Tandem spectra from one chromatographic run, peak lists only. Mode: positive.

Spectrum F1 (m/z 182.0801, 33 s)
113.961: 6, 115.982: 6, 123.043: 17
128.945: 10, 136.077: 5, 141.958: 16
158.915: 7, 159.971: 30, 177.983: 6
182.079: 100

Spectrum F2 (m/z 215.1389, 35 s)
93.069: 6, 116.072: 100, 121.042: 8
133.043: 6, 155.043: 6, 167.921: 6
174.005: 7, 200.128: 6, 207.017: 7
215.141: 50

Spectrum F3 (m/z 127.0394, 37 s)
83.049: 7, 84.960: 35, 98.984: 6
100.075: 11, 102.969: 18, 109.035: 14
116.972: 6, 127.039: 100

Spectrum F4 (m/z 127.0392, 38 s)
84.942: 5, 84.960: 38, 99.042: 6
102.971: 19, 109.034: 9, 111.995: 8
114.009: 7, 114.042: 6, 116.971: 6
127.040: 100

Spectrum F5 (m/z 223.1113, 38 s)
101.943: 3, 117.056: 4, 119.073: 5
120.081: 24, 121.077: 3, 158.096: 19
159.098: 5, 174.131: 3, 176.109: 100
177.076: 4

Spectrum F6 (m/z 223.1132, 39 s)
117.070: 8, 119.074: 15, 120.080: 14
129.073: 5, 130.064: 8, 137.961: 5
158.095: 16, 176.108: 100, 177.112: 27
223.113: 15

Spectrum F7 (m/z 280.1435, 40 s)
84.043: 10, 104.052: 18, 116.070: 59
133.031: 31, 136.076: 100, 150.058: 80
168.067: 18, 216.074: 15, 262.076: 13
264.120: 13

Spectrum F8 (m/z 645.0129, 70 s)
343.924: 74, 352.802: 74, 416.722: 100
431.926: 82, 478.918: 76, 528.674: 89
534.645: 68, 559.317: 68, 566.073: 71
645.018: 92

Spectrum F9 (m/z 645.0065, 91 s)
204.997: 40, 280.190: 45, 354.904: 48
402.014: 46, 428.989: 38, 472.414: 46
533.177: 40, 551.871: 40, 589.227: 38
645.014: 100

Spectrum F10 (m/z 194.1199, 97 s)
118.000: 5, 135.043: 12, 147.028: 7
148.041: 6, 172.950: 7, 176.932: 10
177.056: 5, 178.094: 6, 194.120: 100

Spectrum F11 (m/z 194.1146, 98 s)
89.061: 21, 135.042: 100, 136.046: 48
142.977: 27, 164.973: 18, 169.936: 24
171.035: 27, 176.073: 16, 177.978: 27
188.968: 22

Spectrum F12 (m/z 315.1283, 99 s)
79.053: 8, 105.033: 14, 105.073: 9
149.062: 100, 150.065: 32, 193.040: 11
245.079: 8, 268.935: 8, 294.027: 8
303.187: 8

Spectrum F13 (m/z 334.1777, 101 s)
132.075: 100, 149.058: 84, 194.982: 55
205.096: 82, 219.880: 55, 240.238: 61
243.017: 77, 282.344: 66, 318.895: 64
334.178: 68

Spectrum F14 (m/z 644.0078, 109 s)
168.069: 12, 268.864: 10, 300.987: 8
391.007: 8, 396.229: 9, 406.957: 9
448.136: 8, 542.531: 11, 559.847: 9
644.010: 100

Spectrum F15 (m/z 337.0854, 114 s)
103.072: 79, 131.002: 79, 144.088: 79
150.993: 91, 167.046: 79, 198.991: 100
212.057: 82, 234.105: 79, 247.947: 82
286.915: 82

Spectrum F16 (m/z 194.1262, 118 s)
97.993: 88, 107.070: 50, 126.059: 88
135.045: 100, 151.075: 62, 165.010: 45
170.969: 42, 175.042: 80

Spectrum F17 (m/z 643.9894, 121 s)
233.045: 74, 281.097: 64, 284.228: 67
407.042: 98, 408.074: 88, 409.957: 100
411.174: 62, 529.891: 83, 582.401: 79
586.429: 76

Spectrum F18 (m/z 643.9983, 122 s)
303.839: 71, 339.225: 67, 372.422: 69
411.970: 100, 462.395: 78, 465.193: 67
475.223: 84, 504.011: 67, 525.497: 67
641.807: 69

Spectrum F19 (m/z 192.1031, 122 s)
135.046: 8, 147.022: 7, 149.096: 5
150.097: 7, 154.942: 5, 166.986: 6
168.040: 7, 168.953: 9, 169.977: 5
192.106: 100

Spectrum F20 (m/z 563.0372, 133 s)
130.070: 10, 253.992: 8, 271.038: 9
293.014: 100, 294.016: 21, 311.023: 12
313.132: 8, 344.253: 8, 455.967: 8
558.746: 8

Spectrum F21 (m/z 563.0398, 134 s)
92.049: 5, 156.013: 5, 271.033: 12
292.987: 18, 293.015: 100, 294.015: 18
295.014: 10, 298.010: 5, 345.002: 5
386.941: 5

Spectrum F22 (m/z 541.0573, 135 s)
134.052: 11, 156.012: 41, 271.032: 100
272.033: 13, 273.026: 20, 352.038: 12
363.012: 10, 377.381: 10, 433.339: 10
441.073: 13

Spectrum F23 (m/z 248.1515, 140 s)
112.114: 28, 119.051: 19, 129.145: 10
155.117: 34, 203.225: 10, 212.181: 16
225.091: 61, 227.113: 13, 229.202: 29
248.153: 100

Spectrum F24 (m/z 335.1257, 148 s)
100.989: 34, 114.034: 100, 118.068: 38
142.123: 48, 169.969: 55, 189.951: 33
262.054: 35, 301.088: 44, 317.031: 33
331.215: 32

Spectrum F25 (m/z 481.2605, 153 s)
117.058: 5, 183.065: 7, 245.044: 5
331.006: 6, 378.035: 7, 414.846: 8
446.257: 6, 447.047: 6, 463.186: 7
481.263: 100

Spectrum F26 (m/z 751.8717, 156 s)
138.056: 56, 144.067: 16, 168.069: 18
169.068: 12, 181.095: 12, 186.078: 13
204.088: 67, 366.140: 100, 426.239: 11
545.296: 36

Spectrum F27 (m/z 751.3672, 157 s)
138.055: 52, 168.066: 41, 181.094: 10
186.076: 21, 204.088: 75, 366.141: 100
367.141: 11, 545.295: 40, 546.300: 15
751.371: 11

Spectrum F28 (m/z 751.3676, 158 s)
126.054: 17, 138.054: 57, 168.066: 45
181.097: 18, 186.078: 25, 199.111: 14
204.090: 65, 366.142: 100, 367.140: 22
545.292: 32

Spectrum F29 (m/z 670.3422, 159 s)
126.055: 16, 138.054: 53, 144.067: 12
168.067: 23, 186.074: 25, 204.055: 8
204.087: 100, 205.091: 12, 366.142: 7
622.024: 6

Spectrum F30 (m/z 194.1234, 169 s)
118.003: 29, 126.032: 32, 133.032: 27
133.089: 49, 135.042: 100, 166.072: 30
170.068: 34, 183.047: 27, 185.069: 41
189.048: 29

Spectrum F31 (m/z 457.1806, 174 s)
163.062: 9, 164.073: 16, 172.086: 9
200.086: 7, 219.101: 7, 314.086: 7
332.100: 100, 333.102: 26, 387.659: 10
457.187: 11

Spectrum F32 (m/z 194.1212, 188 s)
99.019: 8, 132.993: 6, 134.943: 6
135.046: 36, 135.119: 8, 149.130: 8
166.092: 15, 173.937: 13, 177.009: 8
194.120: 100

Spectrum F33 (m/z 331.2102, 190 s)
115.075: 11, 130.091: 12, 149.061: 34
154.941: 11, 158.925: 10, 161.106: 11
237.217: 10, 308.029: 11, 329.193: 19
331.209: 100

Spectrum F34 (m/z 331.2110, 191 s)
84.959: 7, 149.060: 20, 200.085: 7
255.109: 6, 287.054: 7, 297.114: 7
310.105: 8, 317.202: 8, 329.207: 18
331.207: 100

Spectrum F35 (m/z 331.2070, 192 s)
149.061: 25, 177.089: 11, 219.209: 10
227.119: 14, 236.046: 13, 255.110: 23
309.013: 10, 324.200: 19, 329.196: 19
331.208: 100

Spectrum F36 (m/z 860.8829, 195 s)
427.055: 51, 437.178: 48, 488.214: 68
682.182: 58, 732.621: 54, 749.604: 49
852.522: 52, 856.866: 52, 857.122: 100
857.376: 70

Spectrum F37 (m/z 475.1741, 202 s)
96.121: 8, 118.000: 12, 241.140: 7
271.059: 7, 271.145: 9, 299.141: 100
300.147: 17, 343.173: 9, 409.955: 7
475.173: 40

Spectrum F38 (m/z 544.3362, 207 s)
156.077: 23, 329.659: 9, 350.116: 9
352.889: 13, 446.137: 9, 510.949: 11
526.331: 25, 530.738: 11, 542.276: 10
544.333: 100

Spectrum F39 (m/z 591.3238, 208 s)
219.040: 14, 340.987: 10, 343.166: 100
344.154: 11, 405.231: 9, 440.021: 10
445.657: 10, 489.171: 11, 583.246: 10
589.312: 50

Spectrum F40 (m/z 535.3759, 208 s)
136.923: 13, 161.024: 11, 218.092: 11
297.129: 12, 312.246: 11, 438.776: 12
487.161: 12, 517.367: 15, 518.374: 16
535.372: 100

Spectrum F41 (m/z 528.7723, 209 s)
145.050: 6, 314.000: 7, 355.096: 7
413.848: 6, 429.250: 7, 457.208: 8
457.709: 6, 506.662: 9, 527.267: 11
528.774: 100

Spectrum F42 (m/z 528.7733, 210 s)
107.082: 6, 126.129: 5, 134.943: 5
163.098: 5, 173.135: 8, 177.118: 6
189.024: 6, 317.956: 5, 355.953: 7
528.774: 100

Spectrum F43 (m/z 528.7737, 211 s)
155.032: 10, 161.133: 12, 201.126: 10
255.230: 10, 352.939: 12, 389.285: 9
429.346: 9, 446.521: 9, 504.910: 10
528.778: 100

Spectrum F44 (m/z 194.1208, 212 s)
129.991: 10, 131.945: 8, 134.949: 12
135.045: 55, 136.017: 11, 167.994: 7
168.009: 10, 173.020: 7, 189.014: 7
194.118: 100

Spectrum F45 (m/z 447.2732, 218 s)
126.105: 6, 225.159: 6, 305.155: 5
317.099: 5, 336.761: 5, 346.929: 5
429.306: 5, 430.331: 5, 445.267: 6
447.273: 100

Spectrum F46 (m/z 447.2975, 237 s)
132.990: 11, 142.940: 13, 220.136: 9
223.113: 9, 285.120: 12, 300.106: 9
361.030: 11, 445.220: 11, 445.295: 14
447.296: 100

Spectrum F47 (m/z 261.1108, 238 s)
98.975: 7, 128.985: 8, 144.045: 8
189.010: 6, 198.998: 9, 200.197: 6
215.034: 8, 218.089: 7, 244.082: 10
261.110: 100

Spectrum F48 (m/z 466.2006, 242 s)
297.238: 9, 309.150: 9, 339.161: 9
347.150: 9, 388.156: 11, 397.306: 11
406.173: 15, 415.315: 11, 443.246: 10
466.196: 100

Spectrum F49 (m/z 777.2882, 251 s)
226.089: 12, 257.138: 11, 285.121: 27
286.131: 12, 299.140: 100, 300.150: 19
340.228: 9, 475.172: 28, 601.275: 21
602.266: 11

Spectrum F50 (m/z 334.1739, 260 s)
123.890: 36, 131.028: 33, 149.060: 71
159.125: 36, 182.167: 36, 226.080: 35
229.083: 34, 255.162: 100, 268.145: 34
300.893: 43

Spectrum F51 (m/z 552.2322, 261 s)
269.105: 8, 395.229: 30, 413.239: 43
414.239: 18, 431.247: 28, 493.191: 33
494.205: 8, 511.208: 39, 529.215: 100
530.217: 24

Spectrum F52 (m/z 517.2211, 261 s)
140.065: 9, 142.938: 100, 162.113: 32
300.132: 11, 403.074: 9, 419.924: 9
436.981: 8, 458.072: 8, 498.528: 10
517.223: 76

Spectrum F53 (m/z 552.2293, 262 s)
395.225: 26, 413.237: 33, 414.241: 14
431.249: 15, 493.194: 22, 494.199: 13
511.206: 27, 512.208: 8, 529.217: 100
530.213: 16

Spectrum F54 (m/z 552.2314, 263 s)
395.230: 26, 413.240: 45, 414.240: 13
431.247: 21, 493.197: 16, 511.203: 45
512.208: 7, 529.215: 100, 530.218: 29
531.216: 17

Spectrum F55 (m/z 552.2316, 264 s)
395.231: 21, 413.237: 43, 414.239: 12
431.251: 23, 449.261: 9, 493.194: 33
511.201: 37, 529.216: 100, 530.220: 26
531.211: 9

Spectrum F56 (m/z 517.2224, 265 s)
142.940: 100, 160.952: 7, 162.117: 7
196.977: 4, 352.258: 4, 357.279: 7
457.085: 4, 479.210: 4, 502.173: 4
517.221: 24

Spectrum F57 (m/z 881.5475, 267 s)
337.253: 17, 355.267: 100, 356.263: 15
357.273: 14, 357.295: 21, 373.272: 75
374.277: 59, 391.280: 22, 409.295: 62
410.296: 22

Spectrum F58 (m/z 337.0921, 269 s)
133.100: 30, 152.077: 37, 198.095: 37
218.094: 46, 226.229: 31, 258.062: 44
270.943: 38, 297.152: 100, 311.101: 49
328.229: 31

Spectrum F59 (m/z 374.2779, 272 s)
145.102: 6, 159.119: 7, 213.163: 6
239.180: 9, 245.155: 8, 247.171: 5
254.205: 6, 355.265: 100, 356.268: 33
374.281: 9

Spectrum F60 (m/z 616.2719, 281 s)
383.337: 51, 384.333: 23, 395.230: 31
413.236: 70, 414.234: 23, 431.246: 30
493.197: 60, 511.199: 100, 512.214: 42
529.214: 35

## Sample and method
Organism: Homo sapiens
MS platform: impact
This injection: method: C18 reverse phase, ESI positive, Maxis Impact HD; time: day 0; extract: ethanol-water (9:1); material: feces; clinical group: healthy
Dataset: Malawi Legume Study
Keywords: Stool, metabolomics
